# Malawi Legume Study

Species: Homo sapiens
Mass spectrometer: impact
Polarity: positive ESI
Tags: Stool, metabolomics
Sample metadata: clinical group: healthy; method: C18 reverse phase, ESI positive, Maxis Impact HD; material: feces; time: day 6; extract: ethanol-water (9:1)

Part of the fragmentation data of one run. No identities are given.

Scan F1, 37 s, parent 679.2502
337.1049, 42; 338.1061, 11; 365.1338, 100; 366.1351, 26

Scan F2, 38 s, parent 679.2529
337.1046, 57; 338.1077, 11; 365.1340, 100; 366.1361, 33; 367.1410, 6

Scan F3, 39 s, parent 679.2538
138.0563, 10; 149.0633, 4; 337.1017, 85; 337.2089, 5; 338.1047, 10; 345.0660, 5; 365.1362, 100; 366.1396, 39; 367.1411, 8; 393.9012, 5; 488.8191, 4; 622.0263, 7

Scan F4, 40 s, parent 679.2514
337.1022, 54; 338.1058, 7; 365.1348, 100; 365.1967, 4; 366.1378, 23; 367.1298, 5

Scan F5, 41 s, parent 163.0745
82.0167, 4; 95.0216, 6; 105.0352, 45; 107.0228, 7; 119.0386, 5; 120.0819, 14; 122.0830, 7; 131.9755, 6; 136.0851, 4; 163.0757, 100

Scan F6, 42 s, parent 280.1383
86.0893, 5; 104.0543, 5; 116.0699, 59; 117.0759, 5; 118.0737, 5; 119.0482, 5; 120.0795, 10; 133.0345, 5; 133.0717, 5; 136.0760, 100; 137.0768, 10; 150.0574, 19; 173.0541, 4; 177.0175, 4; 262.0683, 5; 262.1025, 7

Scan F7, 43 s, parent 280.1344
91.0548, 4; 104.0566, 6; 114.0586, 9; 116.0710, 33; 117.0710, 9; 119.0484, 6; 120.0758, 4; 132.0634, 6; 136.0759, 100; 137.0771, 6; 142.0575, 5; 147.0460, 6; 150.0602, 8; 151.0698, 6; 172.1049, 4; 188.0738, 4; 262.1036, 7

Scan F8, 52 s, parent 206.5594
105.0346, 11; 106.0366, 5; 116.0615, 4; 118.0660, 28; 119.0645, 5; 132.0823, 11; 143.0746, 15; 144.0792, 40; 145.0824, 4; 146.0598, 51; 147.0652, 8; 159.0942, 7; 159.9709, 5; 160.1006, 9; 170.0636, 5; 171.0662, 7; 179.9945, 4; 188.0705, 100; 189.0711, 8; 195.0491, 8; 197.0130, 8; 204.0487, 4

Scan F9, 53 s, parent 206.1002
118.0639, 13; 132.0795, 5; 143.0720, 5; 144.0803, 13; 146.0594, 39; 147.0618, 5; 159.0914, 8; 170.0584, 4; 188.0695, 100; 189.0732, 11

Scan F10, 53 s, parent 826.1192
188.0689, 29; 205.0948, 20; 232.0450, 4; 310.9255, 4; 331.9447, 6; 337.1082, 6; 477.9872, 12; 540.0039, 14; 558.0291, 5; 621.5383, 4; 621.8663, 5; 622.0317, 100; 644.0128, 12; 658.9007, 5; 666.1741, 4; 674.0141, 4

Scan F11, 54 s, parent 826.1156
188.0681, 25; 205.0937, 19; 393.9773, 6; 461.0428, 4; 477.9910, 5; 540.0007, 5; 622.0257, 100; 623.0366, 13

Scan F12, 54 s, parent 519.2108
117.0592, 5; 146.0446, 7; 146.0617, 33; 149.0544, 5; 149.1263, 5; 159.0959, 9; 171.0586, 4; 176.7879, 7; 187.0818, 6; 188.0698, 78; 189.0700, 12; 190.0744, 8; 190.9129, 7; 197.0174, 5; 205.0180, 6; 205.0958, 100; 207.1027, 11; 239.1686, 6; 270.9873, 4; 310.0213, 5; 315.0526, 5; 337.0994, 12; 338.0974, 6; 393.1232, 5; 438.1723, 5; 463.0708, 4; 478.0337, 7; 484.1136, 6; 487.5486, 4; 488.5699, 7

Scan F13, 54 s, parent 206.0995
118.0655, 11; 144.0803, 12; 146.0596, 33; 159.0909, 8; 170.0588, 5; 188.0701, 100; 189.0728, 11

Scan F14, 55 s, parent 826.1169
188.0711, 28; 189.0725, 5; 205.0963, 28; 245.9347, 5; 249.0638, 5; 539.9975, 5; 622.0316, 100; 623.0261, 11; 624.0373, 4

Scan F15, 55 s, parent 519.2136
118.0712, 5; 132.0861, 5; 146.0607, 30; 147.0602, 4; 149.0564, 5; 159.0847, 8; 176.0524, 4; 186.0634, 7; 188.0700, 96; 189.0759, 23; 205.0965, 100; 206.0997, 12; 215.0186, 4; 229.0479, 5; 230.0800, 4; 239.0246, 4; 279.0649, 8; 333.0313, 4; 335.0952, 5; 337.1082, 5; 357.9556, 5; 367.1371, 4; 393.9893, 6; 461.1029, 5; 487.5493, 4

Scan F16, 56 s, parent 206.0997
118.0649, 7; 144.0805, 9; 146.0594, 29; 159.0913, 7; 188.0698, 100; 189.0739, 12

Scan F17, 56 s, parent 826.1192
188.0678, 31; 189.0729, 5; 204.9737, 5; 205.0969, 27; 351.9581, 5; 622.0296, 100; 623.0316, 10; 624.0388, 6

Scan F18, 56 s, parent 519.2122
144.0820, 7; 146.0598, 24; 159.0906, 9; 170.0601, 12; 188.0708, 100; 189.0723, 7; 205.0978, 73; 206.0969, 8; 365.1472, 5; 375.0633, 4

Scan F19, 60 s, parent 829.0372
144.0801, 8; 188.0698, 27; 189.0737, 7; 205.0984, 40; 289.9659, 5; 417.8995, 4; 434.9855, 5; 469.5314, 4; 475.9872, 6; 477.9914, 5; 540.0035, 7; 546.4949, 4; 558.0122, 5; 622.0294, 100; 623.0370, 21

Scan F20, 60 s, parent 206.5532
115.0542, 4; 118.0641, 13; 119.0659, 4; 132.0821, 6; 143.0717, 6; 144.0796, 13; 146.0593, 48; 147.0620, 5; 159.0899, 13; 170.0584, 6; 188.0700, 100; 189.0713, 13

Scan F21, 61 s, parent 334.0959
105.0323, 8; 149.0593, 100; 150.0617, 13

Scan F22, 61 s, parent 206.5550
105.0385, 5; 118.0635, 12; 132.0784, 8; 143.0739, 7; 144.0788, 15; 146.0596, 50; 159.0918, 7; 170.0592, 4; 188.0707, 100; 189.0773, 9

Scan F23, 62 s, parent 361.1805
105.0339, 30; 113.0333, 4; 129.1014, 4; 143.8517, 6; 163.0751, 100; 164.0793, 22; 175.0254, 4; 184.0378, 5; 185.0026, 5; 188.0543, 6; 261.1125, 5; 288.1025, 5; 292.9031, 5; 297.0395, 4; 310.9995, 4; 344.1100, 5; 359.1548, 9

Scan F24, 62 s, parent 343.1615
105.0331, 43; 106.0370, 6; 149.0506, 6; 163.0747, 100; 164.0789, 27; 165.0800, 6; 207.1069, 5; 236.9223, 5; 258.0382, 7; 262.0781, 5; 279.8429, 6; 288.0824, 6; 309.1407, 7; 323.2109, 6; 338.8640, 5; 341.3257, 5

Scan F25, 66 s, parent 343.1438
105.0111, 4; 105.0345, 44; 149.0616, 7; 163.0745, 100; 164.0786, 11; 171.0009, 4; 231.8983, 4; 252.1044, 6; 283.0198, 5; 309.2086, 5

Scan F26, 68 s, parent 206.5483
91.0513, 7; 105.0348, 35; 118.0605, 9; 124.0773, 8; 125.9873, 8; 133.0832, 7; 134.0617, 9; 141.0902, 7; 142.0658, 10; 143.0749, 23; 143.9977, 6; 144.0802, 20; 146.0621, 20; 146.0867, 7; 146.9963, 5; 150.9865, 7; 160.0462, 8; 160.9931, 8; 165.1160, 9; 170.0618, 12; 178.9993, 8; 188.0696, 100; 189.0693, 22; 195.0430, 9; 197.0103, 31

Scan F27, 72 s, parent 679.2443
337.1040, 53; 338.1071, 15; 365.0856, 4; 365.1356, 100; 366.1165, 9; 366.1409, 15; 367.1394, 5; 528.0742, 4

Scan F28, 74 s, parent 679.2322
337.1029, 69; 338.1049, 5; 339.1176, 7; 364.9327, 4; 365.1359, 100; 366.1410, 22; 367.1498, 5; 622.0252, 6

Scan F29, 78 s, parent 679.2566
337.1063, 62; 338.1048, 16; 365.1360, 100; 366.1427, 29

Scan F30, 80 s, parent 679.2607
337.1082, 59; 338.1084, 19; 339.1076, 4; 365.1336, 100; 366.1387, 29; 367.1423, 5; 504.0770, 4

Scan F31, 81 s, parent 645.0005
149.0592, 100; 223.0258, 16; 228.9059, 21; 251.1384, 17; 252.0950, 15; 294.8898, 19; 315.1296, 31; 316.9647, 15; 327.2184, 22; 330.9576, 17; 332.1505, 18; 334.0536, 24; 337.0402, 14; 337.1179, 14; 374.8747, 20; 385.9612, 21; 402.3925, 20; 412.1757, 16; 424.9719, 15; 440.3311, 18; 442.8387, 25; 443.8941, 14; 458.6926, 16; 466.1736, 16; 479.9492, 20; 479.9942, 16; 491.0023, 18; 562.5471, 19; 575.0840, 18; 577.1973, 16; 599.5445, 16; 603.0253, 15; 622.0228, 16; 636.3537, 16; 638.3404, 25; 641.5016, 21

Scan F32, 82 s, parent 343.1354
105.0327, 36; 163.0146, 4; 163.0743, 100; 164.0772, 18

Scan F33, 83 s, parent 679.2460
337.1026, 44; 338.1071, 20; 365.0830, 5; 365.1347, 100; 366.1402, 16; 367.1414, 6

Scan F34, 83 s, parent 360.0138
86.0981, 7; 99.0407, 7; 105.0320, 10; 106.0368, 6; 148.0682, 9; 149.0608, 6; 154.9389, 4; 163.0751, 100; 185.1244, 6; 197.9497, 10; 202.9400, 7; 208.8586, 4; 216.9198, 4; 225.1048, 5; 232.9677, 10; 260.9344, 4; 271.9314, 4; 272.9600, 6; 288.9316, 5; 291.9336, 6; 294.9883, 6; 296.9864, 9; 324.9395, 8; 330.0602, 5; 333.2430, 6; 336.9118, 7; 340.9411, 7; 342.3017, 7; 352.9632, 4; 355.0209, 6

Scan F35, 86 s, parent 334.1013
105.0326, 5; 149.0593, 100; 150.0647, 12

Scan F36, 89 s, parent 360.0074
105.0320, 12; 149.0497, 4; 163.0522, 7; 163.0746, 100; 164.0782, 17; 180.0796, 5; 213.1315, 5; 249.0249, 5; 290.1721, 4; 315.3211, 4

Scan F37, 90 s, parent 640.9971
138.0312, 59; 167.9413, 44; 190.1312, 63; 209.0570, 54; 209.9689, 43; 228.1726, 41; 231.8741, 33; 265.0938, 33; 287.9436, 100; 316.9127, 50; 326.1993, 43; 327.2016, 69; 334.1023, 48; 337.1023, 80; 338.1082, 43; 352.0176, 35; 371.0472, 43; 371.9634, 41; 400.9085, 54; 408.9285, 37; 424.0292, 54; 432.0679, 33; 464.0192, 37; 488.9619, 46; 492.2021, 35; 500.9754, 35; 521.5101, 48; 521.9971, 37; 538.2317, 67; 580.1590, 44; 597.9412, 41; 602.0071, 35; 610.7792, 35; 614.7767, 65; 637.8202, 37; 641.0015, 74

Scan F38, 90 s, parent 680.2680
337.1022, 67; 338.1112, 6; 365.0666, 11; 365.1324, 100; 366.1415, 26; 367.1478, 8; 480.5853, 5

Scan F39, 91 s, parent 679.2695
337.1040, 58; 338.1069, 16; 365.1353, 100; 366.1393, 34; 367.1513, 7

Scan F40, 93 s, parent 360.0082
105.0341, 12; 149.0656, 6; 156.9726, 6; 163.0744, 100; 164.0759, 13; 179.0757, 4; 209.1532, 5; 269.9503, 5; 303.2055, 4; 337.2123, 4; 338.7297, 5
